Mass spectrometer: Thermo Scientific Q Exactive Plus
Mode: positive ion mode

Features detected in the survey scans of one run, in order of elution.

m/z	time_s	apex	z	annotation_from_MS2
100.0755	153	2.8e8	1
120.0805	155	1.1e8	-
199.1437	155	5.3e6	1	C10H19N2O2+
100.0755	156	3.1e8	1
127.0500	156	4.7e6	1
166.0860	160	3.4e8	1
120.0805	160	1.9e8	1
103.0540	160	1.2e7	1
100.0755	162	7.6e7	-
100.0755	178	9.9e6	-
233.1495	191	7.1e6	1
189.1232	191	1.4e7	1	C8H17N2O3+
247.1286	199	5.6e6	1	aspartylleucine, C10H18N2O5 [M+H]+
261.1443	201	5.0e6	1	C11H21N2O5+
195.1225	203	1.1e7	1
240.1804	203	9.6e6	1
220.1179	203	1.6e7	1	pantothenic acid, C9H17NO5 [M+H]+
100.0756	206	5.0e6	-
189.1232	220	6.0e6	1
229.1547	226	5.1e6	1
208.0604	231	8.1e6	1
114.0913	234	1.6e7	-
279.1339	234	5.6e6	1
114.0913	239	1.7e7	-
231.1703	243	1.3e7	1
187.1440	244	4.9e6	1	N-(5-acetamidopentyl)acetamide, C9H18N2O2 [M+H]+
114.0913	247	2.0e7	-
114.0913	258	2.4e7	-
231.1702	263	2.0e7	1
267.1701	265	9.7e6	1
239.1487	268	4.4e7	1
284.2066	268	2.4e7	1
256.1753	268	1.3e7	1	C10H22O6 [M+NH4]+
205.0970	270	1.1e8	1
188.0704	270	7.5e7	1
391.2070	270	1.0e7	1	C17H31N2O8+
298.1857	272	5.3e6	1
114.0912	273	2.7e7	1
229.1546	273	4.7e7	1
114.0913	286	3.1e7	-
231.1703	289	4.5e6	1	C11H23N2O3+
211.1077	293	2.3e7	1
314.1807	297	5.1e6	1
300.2014	302	4.4e7	1
283.1749	302	2.6e7	1	Hexaethylene glycol, C12H26O7 [M+H]+
328.2327	303	1.6e7	1
144.0807	304	1.1e7	1	C10H10N+
462.2440	307	4.5e6	1
314.1807	308	7.1e6	1
342.2120	308	4.8e6	1
114.0912	316	4.7e7	1
245.1859	317	7.4e6	1
130.1589	321	1.3e7	1
569.2909	321	5.2e6	1
407.2383	328	2.0e7	1
263.1389	328	7.1e6	1
344.2276	329	5.8e7	1	C14H30O8 [M+NH4]+
327.2011	329	1.6e7	1
372.2588	329	1.0e7	1
270.1495	335	5.4e6	1
358.2068	335	8.4e6	1
153.1386	335	5.9e6	1
225.1232	337	2.3e7	1
231.1128	340	9.5e6	1	Tetrahydroharman-3-carboxylic acid, C13H14N2O2 [M+H]+
245.1859	343	5.9e6	1
388.2537	352	5.4e7	1	C16H34O9 [M+NH4]+
371.2274	352	1.0e7	1
416.2850	353	7.8e6	1
216.1142	354	5.7e6	2
303.1914	358	7.7e6	1
402.2331	359	7.8e6	1
245.1860	360	4.4e6	1
114.0912	366	1.7e7	-
446.2590	371	6.8e6	1
432.2798	372	5.2e7	1
415.2532	372	9.2e6	1
460.3109	372	5.7e6	1
302.1497	372	5.3e6	1
476.3057	390	4.9e7	1
459.2792	390	8.7e6	1
490.2849	390	6.0e6	1
504.3368	390	4.8e6	1
372.2223	390	4.8e6	1
520.3316	406	4.0e7	1	undecaethylene glycol, C22H46O12 [M+NH4]+
503.3052	406	8.4e6	1
534.3110	406	5.6e6	1
114.0912	409	1.3e7	-
416.2485	412	4.4e6	1
564.3583	420	3.1e7	1
547.3315	420	6.8e6	1
578.3374	421	5.0e6	1
460.2745	431	4.7e6	1
608.3839	434	2.9e7	1	HO-PEG13-OH, C26H54O14 [M+NH4]+
296.1827	434	5.8e6	2
644.3189	444	4.9e6	2
652.4098	446	2.2e7	1	C28H62NO15+
335.2221	446	2.1e7	2
326.7089	446	1.6e7	2
318.1957	446	1.3e7	2
114.0912	448	1.2e7	-
357.2351	458	3.3e7	2
348.7220	458	2.0e7	2
340.2088	458	1.3e7	2
696.4360	458	1.2e7	1
364.2249	465	6.1e6	2
379.2483	468	4.3e7	2
370.7352	468	2.5e7	2
362.2219	468	1.6e7	2
740.4624	468	8.8e6	1
386.2379	475	6.6e6	2
401.2612	478	4.2e7	2
392.7479	478	2.4e7	2
384.2347	478	1.4e7	2
784.4882	478	6.2e6	1
563.2925	480	1.3e7	2
652.4042	480	9.3e6	1
408.2509	480	8.0e6	2
114.0912	483	1.1e7	-
406.2480	487	1.3e7	2
423.2743	488	4.1e7	2
414.7612	488	2.4e7	2
114.0912	488	1.1e7	-
430.2641	494	7.1e6	2
114.0911	495	1.1e7	-
445.2873	496	3.8e7	2
436.7742	496	2.2e7	2
428.2610	496	1.3e7	2
114.0912	502	1.1e7	-
452.2770	502	7.0e6	2
404.1909	503	5.9e6	1
467.3004	505	4.0e7	2
458.7872	505	2.1e7	2
450.2740	505	1.1e7	2
474.2901	510	6.7e6	2
98.9840	512	8.0e6	-
155.0465	512	4.7e6	-	C4H12O4P+
489.3133	513	3.5e7	2
480.8002	513	1.9e7	2
472.2870	513	1.1e7	2
183.0777	515	8.5e7	1
98.9840	515	1.6e7	-
114.0911	515	1.1e7	-
155.0465	515	1.0e7	1
448.2169	518	7.9e6	1
496.3029	518	7.2e6	2
511.3264	520	3.3e7	2
502.8133	520	1.8e7	2
494.3001	520	1.1e7	2
114.0912	522	1.1e7	-
319.1649	525	7.2e6	1
114.0912	526	1.1e7	-
518.3160	526	6.3e6	2
533.3394	527	3.1e7	2
524.8263	527	1.4e7	2
516.3131	527	8.6e6	2
492.2430	532	8.0e6	1
540.3291	533	6.4e6	2
555.3527	534	2.9e7	2
546.8392	534	1.4e7	2
538.3261	534	8.7e6	2
577.3656	540	2.5e7	2
568.8525	540	1.1e7	2
560.3394	540	5.9e6	2
562.3424	540	5.7e6	2
319.1649	541	8.0e6	1
536.2690	544	7.5e6	1
599.3785	546	2.1e7	2
590.8654	546	8.5e6	2
584.3553	546	5.2e6	2
582.3522	546	5.0e6	2
255.0649	550	1.7e7	1
621.3917	552	1.4e7	2
420.2725	552	1.2e7	3
612.8785	552	5.7e6	2
606.3684	552	4.7e6	2
408.9216	552	4.4e6	3
580.2953	555	7.0e6	1
434.9480	557	1.4e7	3
643.4046	557	9.2e6	2
423.5969	558	5.8e6	3
429.2725	558	5.6e6	3
634.8915	558	4.4e6	2
114.0911	561	9.9e6	-
449.6233	563	1.6e7	3
438.2724	563	7.6e6	3
443.9479	563	7.5e6	3
665.4177	563	7.3e6	2
432.5970	563	5.3e6	3
624.3213	564	6.6e6	1
464.2986	567	1.9e7	3
687.4308	567	7.5e6	2
452.9477	568	8.8e6	3
458.6232	568	8.2e6	3
447.2723	568	6.6e6	3
591.3164	569	3.1e8	1
454.2831	569	4.7e6	3
478.9741	573	1.9e7	3
467.6232	573	7.5e6	3
473.2986	573	7.2e6	3
668.3474	573	5.2e6	1
461.9477	573	4.9e6	3
493.6493	577	1.5e7	3
114.0911	578	1.0e7	-
482.2984	578	6.9e6	3
487.9739	578	6.3e6	3
476.6231	578	5.4e6	3
508.3246	582	1.5e7	3
502.6491	582	7.2e6	3
496.9737	582	7.1e6	3
491.2983	582	5.2e6	3
498.3091	583	4.9e6	3
523.0000	587	1.4e7	3
511.6492	587	6.6e6	3
517.3246	587	6.3e6	3
505.9738	587	4.8e6	3
537.6751	591	1.3e7	3
526.3243	591	6.6e6	3
531.9996	591	6.2e6	3
520.6488	591	4.9e6	3
527.6596	592	4.4e6	3
552.3503	595	1.3e7	3
540.9994	595	6.3e6	3
546.6748	595	5.6e6	3
535.3239	595	4.5e6	3
567.0262	599	1.2e7	3
561.3508	599	5.5e6	3
555.6754	599	5.3e6	3
549.9996	599	4.6e6	3
581.7014	602	1.2e7	3
576.0260	602	5.6e6	3
570.3506	602	4.9e6	3
596.3770	606	1.1e7	3
373.2732	607	2.8e7	1
355.2627	607	8.4e6	1
391.2836	607	7.5e6	1	C24H39O4+
453.2561	608	6.4e6	2
114.0912	609	9.8e6	-
611.0522	609	8.8e6	3
625.7276	613	6.1e6	3
473.8043	613	5.5e6	2
474.0550	613	5.3e6	-
475.2691	615	6.9e6	2
484.8108	616	6.3e6	2
485.0615	616	6.1e6	-
640.4029	616	4.4e6	3
495.8174	619	6.6e6	2
496.0682	619	6.6e6	-
497.2823	620	6.7e6	2
506.8239	623	7.5e6	2
507.0747	623	7.4e6	-
519.2950	625	6.6e6	2
518.0810	625	6.2e6	-
517.8303	625	6.2e6	2
529.0873	628	7.0e6	-
528.8365	628	6.7e6	2
541.3078	630	6.7e6	2
540.0939	631	5.8e6	-
539.8432	631	5.6e6	2
551.1004	634	6.9e6	1
550.8495	634	6.7e6	2
563.3211	635	6.4e6	2
407.2785	635	1.7e7	1
562.1074	636	6.3e6	-
561.8565	636	5.7e6	2
139.1115	637	2.1e7	-	Isophorone, C9H14O [M+H]+
114.0911	638	9.4e6	-
585.3343	639	5.5e6	2
139.1114	639	3.0e7	1
573.1137	639	7.3e6	-
572.8629	639	6.1e6	2
584.1201	642	6.2e6	-
583.8692	642	5.7e6	2
607.3470	643	4.7e6	2
595.1266	644	5.2e6	-
594.8758	644	4.6e6	2
606.1332	647	4.4e6	-
490.3517	651	6.8e6	1	C29H48NO5+
246.2424	657	1.5e7	1	C14H32NO2+
257.1530	657	4.6e6	2
114.0912	665	9.4e6	-
589.3010	666	4.8e6	1
576.5660	666	4.5e6	-
373.2731	667	1.6e8	1
355.2626	667	1.1e8	1
817.5802	667	8.7e7	1	C48H81O10+
391.2835	667	5.2e7	1	C24H39O4+
426.3205	667	2.4e7	1
799.5701	667	6.2e6	1	C48H79O9+
834.6073	667	5.1e6	1	C48H84NO10+
389.2680	677	5.1e6	1	C24H37O4+
447.1280	685	9.4e6	1
429.1175	685	7.9e6	1	C22H21O9+
464.1545	685	7.1e6	1
373.2732	691	4.7e6	1
345.0604	697	5.9e6	1	C17H13O8+
373.2736	699	1.4e7	1
389.2683	707	2.4e7	1	C24H37O4+
353.2473	707	1.9e7	1	C24H33O2+
424.3053	707	1.5e7	1
371.2578	707	8.0e6	1	C24H35O3+
407.2789	709	2.3e7	1	3-alpha-7-beta-12-keto, C24H38O5 [M+H]+
420.2278	713	4.3e6	1	C25H30N3O3+
318.3002	713	4.8e6	-
228.1958	714	8.6e6	1
110.0199	715	7.4e6	-
343.2949	718	4.5e6	-	Lauramidopropyl betaine, C19H39N2O3 [M]+
274.2735	719	1.9e9	1
158.1537	719	8.9e6	1
373.2732	720	6.0e6	-
113.9635	720	7.5e6	-
230.2476	721	1.9e8	1
318.2998	722	3.3e8	1
290.2685	723	5.2e7	1	C16H36NO3+
362.3258	724	3.7e7	1
186.2213	724	2.4e7	1	C12H28N+
288.2528	724	5.8e6	1
406.3519	724	5.8e6	1
403.3199	725	5.0e6	1	C26H43O3+
98.5119	727	1.9e7	-
110.0198	727	1.7e7	-
272.2580	727	2.5e7	1	C16H34NO2+
244.2633	728	1.1e7	1	C15H34NO+
154.9900	729	7.4e6	-
357.2782	731	5.4e6	1
288.2892	732	2.7e7	1
373.2730	734	2.1e8	1
355.2624	734	1.1e8	1
817.5801	734	8.9e7	1	C48H81O10+
426.3204	734	8.5e7	1
834.6066	734	5.9e7	1	C48H84NO10+
391.2834	734	2.8e7	1
839.5622	734	8.7e6	1	C48H80NaO10+
468.3310	734	6.5e6	1
98.5118	737	2.9e7	-
288.2892	738	3.4e7	1
387.1793	738	6.0e6	1
404.2059	738	5.8e6	1	C22H30NO6+
357.2780	739	8.2e7	1
375.2887	739	9.6e6	1
316.2841	741	6.8e6	1
113.9635	741	1.5e7	-
593.3319	744	1.7e8	1
297.1699	744	1.3e7	2
647.2511	744	6.1e6	1
591.3164	744	4.5e6	1
98.5118	745	3.4e7	-
391.2834	745	5.9e6	1
98.5118	748	3.6e7	-
415.2106	749	1.2e7	1
432.2372	749	6.9e6	1
288.2891	751	5.6e6	1
318.2997	752	1.2e7	1
302.3047	752	8.6e6	1
110.0198	753	4.2e7	-
89.5065	753	6.9e6	-
98.5118	754	4.1e7	1
113.9634	754	1.9e7	-
391.2833	756	2.6e7	1
373.2730	756	9.0e6	1
114.0911	756	6.1e6	-
264.1316	756	5.1e6	2
113.9634	759	1.8e7	1
154.9899	760	1.5e7	-
99.5120	760	4.6e6	-
300.2892	761	1.5e7	1
316.3204	762	2.1e7	1
119.0835	763	4.9e6	-
286.2735	763	4.8e6	1	C17H36NO2+
415.2103	763	3.7e8	1
432.2369	763	2.0e8	1
846.4396	763	6.3e7	1
531.2723	763	3.7e7	-
851.3951	763	1.5e7	1
442.1701	763	1.3e7	2
235.0686	763	1.3e7	2
281.1377	763	1.3e7	1	C15H21O5+
437.1922	763	1.3e7	1
135.0799	763	1.2e7	1
616.4615	763	6.8e6	1
255.5819	763	6.5e6	2
299.1483	763	6.4e6	1	C15H23O6+
528.3727	763	6.1e6	1	C25H54NO10+
397.1999	763	4.9e6	1
110.0198	768	3.9e7	-
302.3048	768	1.3e7	1
113.9634	771	1.6e7	-
110.0198	772	4.1e7	-
98.5118	772	3.8e7	-
111.0200	772	1.1e7	-
89.5065	772	6.2e6	-
114.0911	772	6.1e6	-
300.2893	775	1.8e7	1
154.9899	775	1.4e7	1
182.9848	775	7.5e6	1
144.9819	775	4.7e6	-
113.9634	777	1.6e7	-
110.0198	778	3.9e7	-
440.2761	779	9.4e6	1
631.1407	779	4.9e6	1
626.1851	779	4.6e6	1	C31H32NO13+
